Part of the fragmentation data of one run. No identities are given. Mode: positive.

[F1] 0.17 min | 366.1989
peak_mz: [88.113,181.067,201.043,223.105,265.138,279.093,282.182,324.192,349.294]
height: [418,52,118,205,44,999,58,97,58]

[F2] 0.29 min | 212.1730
peak_mz: [58.065,84.078,89.057,127.082,128.040,129.132,168.142,170.083,170.120,195.114]
height: [88,281,178,147,470,159,116,290,312,999]

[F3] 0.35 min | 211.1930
peak_mz: [88.109,112.890,127.055,151.069,169.097,193.078]
height: [999,151,60,45,77,52]

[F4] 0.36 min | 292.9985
peak_mz: [112.896,136.939,292.997]
height: [999,134,99]

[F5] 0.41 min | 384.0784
peak_mz: [136.940,138.055,153.078,200.038,219.947,285.975,293.979,301.950,339.979,384.080]
height: [128,196,65,319,73,100,110,137,81,999]

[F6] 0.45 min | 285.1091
peak_mz: [120.966,165.002,187.001,202.969,225.045,249.192,267.199,268.138,268.164,285.109]
height: [200,21,21,413,31,35,28,42,53,999]

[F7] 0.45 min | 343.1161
peak_mz: [153.032,178.874,245.036,255.090,261.088,261.109,269.078,283.048,325.177,343.118]
height: [43,53,38,37,71,110,47,291,42,999]

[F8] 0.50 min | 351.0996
peak_mz: [197.130,217.023,252.923,269.001,269.068,269.086,269.113,291.100,307.189,351.100]
height: [60,55,42,38,23,29,64,82,25,999]

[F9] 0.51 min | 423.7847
peak_mz: [112.893,266.152,326.217,346.013,346.026,347.016,371.255,407.284]
height: [65,999,609,228,741,457,236,495]

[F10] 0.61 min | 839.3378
peak_mz: [425.137,453.168,839.341]
height: [292,999,156]

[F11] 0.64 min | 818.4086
peak_mz: [119.085,281.138,387.182,404.207,415.209,432.237,818.406]
height: [102,62,228,121,999,519,333]

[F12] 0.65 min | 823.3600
peak_mz: [409.165,437.194,453.168,823.364]
height: [250,999,87,389]

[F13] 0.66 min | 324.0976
peak_mz: [223.109,225.194,236.183,237.187,263.999,264.182,279.087,282.182,289.221,307.142]
height: [538,999,594,492,238,313,368,268,234,404]

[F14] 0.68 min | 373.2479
peak_mz: [59.062,88.113,201.055,286.144,373.247]
height: [333,750,255,999,611]

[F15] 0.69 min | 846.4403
peak_mz: [119.085,281.139,415.211,432.239,846.436]
height: [96,53,999,517,376]

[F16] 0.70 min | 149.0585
peak_mz: [51.027,65.042,77.040,105.035,121.032,149.060]
height: [47,50,472,571,47,999]

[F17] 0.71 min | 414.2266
peak_mz: [83.087,88.113,100.113,102.127,323.187,379.278,414.230]
height: [48,154,765,46,39,32,999]

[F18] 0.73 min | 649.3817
peak_mz: [235.180,299.137,337.107,437.194,453.169,562.418,589.227,591.128,649.385]
height: [999,44,123,48,128,55,65,70,240]

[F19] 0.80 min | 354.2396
peak_mz: [88.113,103.075,175.132,251.009,252.167,266.026,310.023,319.229,337.236,354.235]
height: [147,192,130,208,80,82,125,112,92,999]

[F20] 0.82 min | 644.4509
peak_mz: [230.248,459.280,609.472,627.465]
height: [999,186,63,41]

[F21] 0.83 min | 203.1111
peak_mz: [82.999,101.007,101.013,120.967,143.018,143.031,143.055,145.062,161.098,203.110]
height: [999,678,278,163,245,245,806,205,480,753]

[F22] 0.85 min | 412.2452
peak_mz: [83.089,88.114,100.113,102.129,325.279,359.288,377.308,377.322,395.284,395.308]
height: [89,248,999,128,93,65,111,111,311,137]

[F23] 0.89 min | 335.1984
peak_mz: [59.063,149.023,226.063,229.190,255.108,256.964,257.192,274.950,275.232,317.232]
height: [999,279,135,163,173,567,216,179,119,192]

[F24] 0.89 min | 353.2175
peak_mz: [59.062,127.084,154.098,236.190,252.136,269.152,280.091,294.203,307.260,336.292]
height: [664,446,912,651,808,463,473,485,743,999]

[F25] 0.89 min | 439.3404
peak_mz: [214.954,240.150,340.194,368.303,379.179,385.300,386.318,403.325,421.335,422.334]
height: [140,211,449,163,247,166,166,999,751,348]

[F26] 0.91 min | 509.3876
peak_mz: [339.246,404.362,438.346,455.350,456.354,473.373,474.364,491.379,492.377,509.384]
height: [65,54,94,63,202,58,349,247,272,999]

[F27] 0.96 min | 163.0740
peak_mz: [51.028,77.040,105.033,163.075]
height: [66,618,999,953]

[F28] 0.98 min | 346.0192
peak_mz: [98.983,172.989,174.990,214.051,242.008,252.997,284.018,302.028,329.006,346.021]
height: [83,50,76,79,50,92,114,176,230,999]

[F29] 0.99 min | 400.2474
peak_mz: [88.076,88.113,400.246]
height: [122,999,482]

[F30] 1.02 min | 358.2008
peak_mz: [91.054,149.024,196.915,205.085,229.037,256.963,309.211,313.145,341.091,358.201]
height: [91,183,31,87,31,135,36,342,472,999]

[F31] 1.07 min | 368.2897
peak_mz: [88.113,102.128,274.274,278.007,368.292]
height: [60,999,54,48,470]

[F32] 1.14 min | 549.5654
peak_mz: [256.300,257.303,258.307,549.568]
height: [999,110,52,530]

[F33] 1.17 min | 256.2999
peak_mz: [57.073,58.068,60.084,71.088,85.103,256.300]
height: [55,26,93,32,17,999]

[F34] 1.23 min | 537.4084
peak_mz: [256.303,389.344,406.305,466.365,484.384,501.397,502.398,519.403,520.409,537.415]
height: [110,68,71,85,104,283,451,443,215,999]

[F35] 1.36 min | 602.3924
peak_mz: [184.073,526.329,544.339,602.393]
height: [88,53,999,134]

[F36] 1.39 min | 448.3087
peak_mz: [129.018,139.002,157.012,185.081,217.034,259.154,273.097,329.159,361.222,403.232]
height: [131,86,110,206,94,163,139,537,197,999]

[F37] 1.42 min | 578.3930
peak_mz: [184.073,502.329,518.320,520.340,578.392]
height: [105,63,45,999,214]

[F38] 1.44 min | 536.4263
peak_mz: [367.261,403.358,405.299,419.319,465.370,476.171,477.224,483.384,501.393,519.407]
height: [50,72,83,53,288,61,328,221,999,548]

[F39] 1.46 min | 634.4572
peak_mz: [133.085,184.073,247.207,291.232,546.357,547.359,572.181,617.179,617.424,634.452]
height: [18,30,16,35,16,62,16,57,136,999]

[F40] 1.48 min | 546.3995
peak_mz: [104.108,125.000,184.073,528.345,529.375]
height: [174,43,999,391,90]

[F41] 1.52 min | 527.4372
peak_mz: [59.063,104.109,125.108,184.074,386.270,425.220,492.383,502.325,510.320,527.441]
height: [196,65,69,54,56,73,42,48,388,999]

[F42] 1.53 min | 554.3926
peak_mz: [184.073,478.330,496.340,554.394]
height: [146,78,999,132]

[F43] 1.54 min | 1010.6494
peak_mz: [104.108,459.240,496.339,515.310,518.321,519.330,534.292,762.967,926.535,1010.644]
height: [12,12,13,15,225,13,13,34,12,999]

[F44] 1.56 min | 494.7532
peak_mz: [88.114,100.114,184.072,185.072,256.300,257.307,476.502,478.325,478.341,494.757]
height: [59,167,336,114,999,168,137,91,76,47]

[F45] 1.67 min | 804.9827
peak_mz: [459.252,485.264,496.342,518.323,519.324,534.294,544.337,545.344,773.962,774.962]
height: [104,291,128,864,122,145,999,95,244,102]

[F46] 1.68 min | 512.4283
peak_mz: [133.086,184.072,185.076,186.078,327.200,441.374,452.172,459.383,477.395,495.397]
height: [129,276,121,80,324,144,67,200,308,999]

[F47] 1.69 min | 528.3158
peak_mz: [104.108,339.287,387.289,425.263,469.291,478.328,493.389,504.343,510.298,528.314]
height: [48,35,126,22,260,24,18,20,76,999]

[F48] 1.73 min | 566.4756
peak_mz: [100.113,463.219,503.407,507.253,513.406,521.407,522.351,531.440,549.440,566.473]
height: [134,380,88,76,58,58,168,308,87,999]

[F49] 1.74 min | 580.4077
peak_mz: [184.073,504.344,522.355,580.409]
height: [108,65,999,166]

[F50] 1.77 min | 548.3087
peak_mz: [100.113,104.108,162.956,184.074,323.278,324.281,407.316,489.239,530.360,548.310]
height: [10,10,24,220,17,12,25,193,33,999]

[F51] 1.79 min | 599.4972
peak_mz: [59.063,319.195,599.494]
height: [112,999,941]

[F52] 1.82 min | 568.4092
peak_mz: [184.073,492.345,510.356,568.407]
height: [205,58,999,180]

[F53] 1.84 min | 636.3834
peak_mz: [184.073,591.461,636.390]
height: [197,11,999]

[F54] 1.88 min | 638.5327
peak_mz: [184.073,279.235,510.356,557.458,575.464,580.356,593.475,620.460,638.534]
height: [652,44,37,92,153,39,45,33,999]

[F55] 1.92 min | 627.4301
peak_mz: [59.063,184.071,293.214,294.215,325.212,447.279,507.283,510.360,610.478,627.434]
height: [19,26,20,32,294,78,68,93,56,999]

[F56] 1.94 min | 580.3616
peak_mz: [184.071,504.342,522.355,562.491,563.428,580.359]
height: [322,19,382,22,20,999]

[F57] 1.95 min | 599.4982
peak_mz: [59.063,184.074,319.193,436.243,494.353,510.368,511.366,512.359,582.310,582.465]
height: [409,201,873,137,93,220,477,999,86,129]

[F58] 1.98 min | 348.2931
peak_mz: [98.984,113.060,176.990,189.162,228.964,253.003,307.198,330.996,331.027,348.291]
height: [96,202,50,80,42,71,70,243,37,999]

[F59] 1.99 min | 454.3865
peak_mz: [100.114,151.075,165.092,391.359,401.341,409.334,413.279,419.356,437.365,454.391]
height: [81,45,59,118,204,349,52,261,122,999]

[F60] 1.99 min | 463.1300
peak_mz: [207.035,223.064,266.999,281.052,297.084,341.010,355.071,371.100,429.099,445.125]
height: [464,599,177,999,323,133,334,398,115,170]

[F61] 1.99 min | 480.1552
peak_mz: [207.033,223.064,266.999,281.051,297.082,355.073,371.101,445.121,463.132,480.156]
height: [398,726,119,999,542,307,389,198,477,167]

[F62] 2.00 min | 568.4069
peak_mz: [184.074,492.345,510.357,568.409]
height: [110,65,999,176]

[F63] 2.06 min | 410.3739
peak_mz: [59.063,151.075,165.091,166.094,177.090,294.215,308.230,374.315,392.322,410.374]
height: [399,156,162,110,110,107,109,131,165,999]

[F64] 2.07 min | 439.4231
peak_mz: [88.113,239.150,267.288,319.194,352.325,379.218,403.359,404.323,422.357,439.426]
height: [640,134,83,723,158,176,92,80,219,999]

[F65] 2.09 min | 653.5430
peak_mz: [59.063,184.072,477.341,533.355,593.277,593.303,593.408,617.445,618.482,653.543]
height: [102,15,7,12,6,12,6,8,7,999]

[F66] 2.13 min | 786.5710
peak_mz: [256.300,786.579]
height: [999,283]

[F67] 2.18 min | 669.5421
peak_mz: [59.062,295.196,413.267,551.437,609.286,609.364,609.383,609.476,611.457,651.433]
height: [70,911,88,999,85,73,75,600,116,75]

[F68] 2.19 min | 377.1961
peak_mz: [149.023,256.965,278.129,294.149,295.193,317.031,317.182,335.194,359.301,377.200]
height: [22,201,15,15,237,20,123,24,17,999]

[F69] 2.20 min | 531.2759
peak_mz: [119.085,275.275,342.308,348.317,469.329,471.297,472.296,487.332,513.323,531.274]
height: [291,113,288,171,114,268,631,131,150,999]

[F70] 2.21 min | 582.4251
peak_mz: [184.072,524.369,582.422]
height: [311,999,215]

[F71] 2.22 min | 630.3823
peak_mz: [119.088,531.274,567.395,570.314,571.339,577.490,589.379,595.475,612.391,613.508]
height: [238,999,416,209,330,210,265,213,216,288]

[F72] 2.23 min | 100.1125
peak_mz: [53.041,55.058,83.088,100.114]
height: [56,999,811,793]

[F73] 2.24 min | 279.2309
peak_mz: [98.976,149.024,158.996,159.034,173.056,201.046,205.087,219.056,219.090,279.227]
height: [897,999,598,677,76,568,125,253,180,392]

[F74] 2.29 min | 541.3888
peak_mz: [377.243,459.200,478.404,483.410,487.412,488.418,505.425,506.420,524.436,541.388]
height: [86,87,56,85,77,179,228,301,318,999]

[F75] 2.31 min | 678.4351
peak_mz: [184.074,546.356,616.170,617.181,618.181,660.423]
height: [551,52,41,170,999,61]

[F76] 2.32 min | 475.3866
peak_mz: [251.045,295.195,307.113,355.217,363.175,392.247,415.265,419.238,457.347,475.380]
height: [153,874,98,266,114,97,107,127,120,999]

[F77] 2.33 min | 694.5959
peak_mz: [100.113,184.073,279.235,577.487,579.534,634.447,636.421,694.596]
height: [131,16,8,19,106,39,14,999]

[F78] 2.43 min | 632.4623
peak_mz: [184.073,281.247,327.229,328.231,449.312,488.281,533.349,547.359,573.298,615.523]
height: [156,242,313,338,74,308,102,999,91,202]

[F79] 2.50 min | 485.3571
peak_mz: [305.234,321.211,327.228,365.189,365.256,365.288,425.299,425.322,467.327,485.361]
height: [234,80,52,12,94,59,13,18,18,999]

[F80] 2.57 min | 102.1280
peak_mz: [58.067,60.047,60.084,74.098,102.130]
height: [33,385,293,28,999]

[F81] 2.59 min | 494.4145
peak_mz: [217.191,407.239,415.361,417.382,423.357,431.389,441.375,459.382,477.393,494.417]
height: [46,63,54,100,91,69,502,357,999,515]

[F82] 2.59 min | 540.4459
peak_mz: [327.199,389.348,451.377,459.420,469.404,480.212,487.414,505.425,523.431,540.452]
height: [80,112,68,133,336,91,325,999,652,594]

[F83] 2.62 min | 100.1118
peak_mz: [53.042,55.058,83.088,100.114]
height: [43,999,700,709]

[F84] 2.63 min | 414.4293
peak_mz: [83.088,88.078,88.113,100.113,102.130,354.251,365.317,379.349,397.331,414.429]
height: [97,45,482,999,175,60,70,44,91,489]

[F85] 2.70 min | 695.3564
peak_mz: [59.063,100.113,355.215,578.489,580.538,635.187,635.391,635.456,659.422,695.362]
height: [73,80,51,60,404,96,76,584,36,999]

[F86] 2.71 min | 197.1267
peak_mz: [84.077,113.036,113.075,113.952,137.903,155.050,155.081,155.976,179.145,197.130]
height: [50,351,58,94,53,42,433,96,45,999]

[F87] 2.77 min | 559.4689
peak_mz: [59.063,291.238,333.217,417.371,425.325,447.351,523.463,541.438,541.469,559.470]
height: [16,36,17,15,10,30,24,17,28,999]

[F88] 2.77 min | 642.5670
peak_mz: [245.224,263.236,281.245,299.257,317.267,362.235,579.499,597.491,625.488,642.563]
height: [59,82,255,94,151,46,53,39,59,999]

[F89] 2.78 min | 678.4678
peak_mz: [100.112,184.072,361.246,616.182,617.172,618.182,642.475,678.465]
height: [27,199,13,10,35,165,18,999]

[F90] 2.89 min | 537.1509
peak_mz: [104.104,207.026,223.063,267.000,281.049,297.080,355.068,371.101,372.950,477.306]
height: [69,91,245,300,235,110,942,999,72,122]

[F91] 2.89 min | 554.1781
peak_mz: [207.032,223.063,266.998,281.050,297.082,355.069,371.100,519.138,537.145,554.174]
height: [115,308,217,251,66,779,999,65,124,294]

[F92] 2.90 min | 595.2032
peak_mz: [59.062,279.232,297.238,405.372,559.470,560.476,577.481,578.476,578.503,595.202]
height: [271,34,29,31,48,154,62,98,37,999]

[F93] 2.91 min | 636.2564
peak_mz: [83.087,100.112,184.072,355.214,446.974,463.003,525.016,541.040,541.059,636.251]
height: [17,279,23,18,11,22,45,20,13,999]

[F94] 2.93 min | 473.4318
peak_mz: [88.077,88.113,413.269,473.431]
height: [100,875,38,999]

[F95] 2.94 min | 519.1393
peak_mz: [147.061,147.070,221.088,281.050,303.238,326.954,415.039,503.096,503.121,519.141]
height: [77,128,83,999,98,524,380,189,142,993]

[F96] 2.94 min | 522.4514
peak_mz: [184.073,305.230,393.296,407.307,451.384,469.409,487.418,504.414,505.425,522.447]
height: [84,98,83,71,129,410,435,104,999,727]

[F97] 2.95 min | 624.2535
peak_mz: [88.078,88.113,100.112,561.493,564.316,564.390,579.485,589.443,589.487]
height: [208,999,114,191,125,58,59,92,92]

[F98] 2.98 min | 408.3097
peak_mz: [81.019,149.022,206.148,221.174,250.177,266.170,362.302,391.284,406.291,408.308]
height: [101,483,86,563,817,286,166,250,230,999]

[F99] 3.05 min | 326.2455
peak_mz: [88.113,100.114,224.096,224.136,239.148,266.130,284.202,309.188,309.221,326.247]
height: [999,112,120,120,397,105,108,141,339,681]

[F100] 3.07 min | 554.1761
peak_mz: [207.031,223.063,267.000,281.049,297.083,355.070,371.102,519.143,537.146,554.179]
height: [93,222,171,184,60,616,999,71,84,342]

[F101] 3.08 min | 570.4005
peak_mz: [377.340,401.343,473.364,499.451,517.349,517.465,535.470,553.372,553.483,570.408]
height: [999,112,45,161,174,161,143,83,172,792]

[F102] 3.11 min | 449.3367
peak_mz: [59.063,104.993,315.229,367.282,389.260]
height: [228,77,53,999,284]

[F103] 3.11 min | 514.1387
peak_mz: [135.063,153.091,197.076,324.990,341.019,403.033,419.067,479.099,497.108,514.137]
height: [242,115,123,81,220,999,305,269,88,360]

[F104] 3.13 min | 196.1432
peak_mz: [69.965,71.943,112.050,113.951,154.096,154.106,154.978,179.087,179.129,196.145]
height: [88,72,109,999,248,122,883,75,85,535]

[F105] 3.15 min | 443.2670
peak_mz: [309.209,323.226,383.247,383.277,443.264]
height: [626,972,234,67,999]

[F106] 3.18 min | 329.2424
peak_mz: [62.063,98.985,174.992,176.988,250.998,252.997,270.138,311.314,312.291,329.242]
height: [18,112,40,22,27,74,13,13,30,999]

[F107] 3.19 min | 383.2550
peak_mz: [309.209,323.225,383.253]
height: [54,999,665]

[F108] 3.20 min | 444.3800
peak_mz: [59.063,100.112,310.214,323.225,324.228,384.252,444.379]
height: [472,121,54,35,98,26,999]

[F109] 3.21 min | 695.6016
peak_mz: [350.309,351.308,580.532,635.455,695.600]
height: [109,999,165,119,451]

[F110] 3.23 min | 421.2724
peak_mz: [59.063,112.998,169.025,256.997,321.148,338.205,403.358,404.230,421.270]
height: [46,143,797,119,65,44,36,84,999]

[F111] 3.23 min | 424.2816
peak_mz: [237.150,239.149,266.150,323.228,325.289,364.248,383.245,407.316,407.339,424.281]
height: [650,169,138,494,123,73,75,56,89,999]

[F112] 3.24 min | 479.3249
peak_mz: [59.063,88.077,88.113,89.115,443.378,461.386,479.323]
height: [191,76,999,243,117,193,783]

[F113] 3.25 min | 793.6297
peak_mz: [220.165,221.174,250.178,266.172,362.303,408.307,793.627]
height: [55,382,295,121,153,999,742]

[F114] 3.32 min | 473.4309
peak_mz: [88.076,88.113,301.141,353.237,413.266,414.269,473.430]
height: [97,796,56,35,712,41,999]

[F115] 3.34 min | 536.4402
peak_mz: [59.064,419.354,442.358,460.379,478.389,519.437,536.442]
height: [54,48,57,273,820,54,999]

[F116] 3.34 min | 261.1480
peak_mz: [98.976,99.981,140.002,141.040,159.040,160.001,160.037,200.024,201.023,261.152]
height: [999,177,510,131,191,251,329,125,121,286]

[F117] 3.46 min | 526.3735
peak_mz: [181.121,223.066,326.965,405.335,415.036,431.066,491.350,509.118,509.345,526.373]
height: [68,91,465,56,999,442,97,56,89,903]

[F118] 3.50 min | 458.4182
peak_mz: [88.077,88.113,281.053,395.384,398.295,409.333,423.329,423.381,441.312,458.418]
height: [68,878,81,80,205,61,80,68,76,999]

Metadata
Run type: pooled QC
Method: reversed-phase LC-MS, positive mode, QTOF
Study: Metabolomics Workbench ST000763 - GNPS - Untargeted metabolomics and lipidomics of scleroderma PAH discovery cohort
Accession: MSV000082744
